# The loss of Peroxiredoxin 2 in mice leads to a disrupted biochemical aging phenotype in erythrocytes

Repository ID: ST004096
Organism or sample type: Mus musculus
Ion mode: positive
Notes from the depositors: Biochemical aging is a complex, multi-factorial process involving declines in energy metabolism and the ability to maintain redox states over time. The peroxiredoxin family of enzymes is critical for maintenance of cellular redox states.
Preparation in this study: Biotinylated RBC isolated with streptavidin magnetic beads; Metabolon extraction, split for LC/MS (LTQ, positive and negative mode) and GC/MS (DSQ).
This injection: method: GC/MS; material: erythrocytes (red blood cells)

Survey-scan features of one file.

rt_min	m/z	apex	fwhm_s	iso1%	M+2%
8.48	260.3	8.6e4	1	-	-
8.50	74.1	8.8e4	2	-	-
8.50	206.4	7.8e4	2	-	-
8.51	146.3	9.5e4	4	-	-
8.53	72.3	1.2e5	4	-	-
8.53	299.2	1.0e5	1	-	-
8.53	209.1	9.2e4	5	-	-
8.53	191.1	8.0e4	3	-	-
8.58	206.3	7.7e4	2	-	-
8.59	55.3	7.1e4	1	-	-
8.60	133.1	1.2e5	2	-	-
8.60	148.0	7.8e4	2	-	-
8.65	191.1	6.9e4	5	-	-
8.70	212.2	2.2e5	1	-	-
8.70	72.1	1.2e5	3	-	-
8.70	283.0	7.1e4	1	-	-
8.70	211.1	1.4e5	2	-	-
8.70	213.3	7.8e4	2	-	-
8.71	86.0	6.9e4	1	-	-
8.72	206.3	1.3e5	1	-	-
8.76	206.6	1.6e5	2	-	-
8.76	221.2	1.1e5	2	-	-
8.76	205.2	7.2e4	2	-	-
8.77	146.3	7.8e4	4	-	-
8.77	267.2	7.3e4	2	-	-
8.80	142.0	2.0e5	1	-	-
8.80	70.1	8.3e4	1	-	-
8.81	206.4	1.2e5	2	-	-
8.82	245.0	2.5e5	1	-	-
8.82	209.1	8.0e4	2	-	-
8.83	72.1	2.8e5	1	-	-
8.83	133.1	2.2e5	1	15	-
8.83	100.1	2.0e5	1	14	18
8.83	218.2	1.9e5	1	-	-
8.83	129.1	1.8e5	1	-	-
8.83	56.1	1.6e5	1	-	-
8.83	348.4	1.3e5	2	-	-
8.83	155.4	1.2e5	2	-	-
8.83	157.1	9.7e4	1	-	-
8.83	59.1	9.3e4	2	-	-
8.83	146.0	8.9e4	2	-	-
8.83	204.1	8.0e4	1	-	-
8.83	219.2	7.5e4	2	-	-
8.83	84.1	2.5e5	1	-	-
8.83	230.2	2.3e5	1	-	-
8.83	77.1	1.4e5	3	-	-
8.83	158.1	7.9e4	1	-	-
8.83	131.1	7.6e4	2	-	-
8.83	231.2	7.6e4	2	-	-
8.83	229.3	7.3e4	1	-	-
8.83	71.4	7.3e4	2	-	-
8.84	221.2	1.2e5	3	-	-
8.84	355.2	1.1e5	1	25	23
8.84	267.1	8.3e4	1	28	-
8.84	281.2	1.7e5	2	-	-
8.84	280.9	1.0e5	3	-	-
8.84	168.1	7.1e4	2	-	-
8.85	86.2	8.8e4	2	-	-
8.87	254.1	1.4e5	1	-	-
8.87	282.2	7.1e4	3	-	-
8.87	257.2	7.0e4	1	-	-
8.87	191.3	9.4e4	3	-	-
8.89	208.1	1.6e5	12	-	-
8.90	220.9	1.2e5	2	-	-
8.90	218.1	1.0e5	1	-	-
8.91	192.2	1.0e5	1	-	-
8.91	221.3	1.1e5	2	-	-
8.92	281.1	1.2e5	2	-	-
8.92	299.1	7.2e4	1	-	-
8.92	217.2	1.1e5	2	-	-
8.93	93.1	8.4e4	1	-	-
8.94	96.2	1.1e5	2	-	-
8.97	209.1	8.1e4	4	-	-
8.99	206.5	1.0e5	3	-	-
9.02	217.2	1.2e5	1	-	-
9.02	132.9	6.9e4	5	-	-
9.02	72.2	9.9e4	5	-	-
9.04	146.3	7.5e4	3	-	-
9.05	217.2	1.6e5	1	-	-
9.05	191.1	1.5e5	2	-	-
9.05	204.3	1.1e5	1	-	-
9.05	205.2	8.0e4	2	-	-
9.08	117.1	8.0e4	1	-	-
9.08	69.0	7.3e4	2	-	-
9.09	96.0	7.5e4	3	-	-
9.12	147.9	9.2e4	1	-	-
9.15	86.2	1.0e5	2	-	-
9.16	74.1	7.7e4	3	-	-
9.16	206.7	2.3e5	1	-	-
9.16	191.1	1.5e5	1	-	-
9.16	217.2	1.3e5	1	-	-
9.16	116.2	9.5e4	1	-	-
9.17	204.3	1.5e5	1	25	-
9.17	326.2	1.3e5	2	31	-
9.17	59.3	8.1e4	2	-	-
9.17	131.1	7.6e4	2	-	-
9.19	77.1	1.1e5	1	-	-
9.19	133.2	7.2e4	3	-	-
9.20	191.2	9.5e4	1	-	-
9.21	72.5	1.1e5	2	-	-
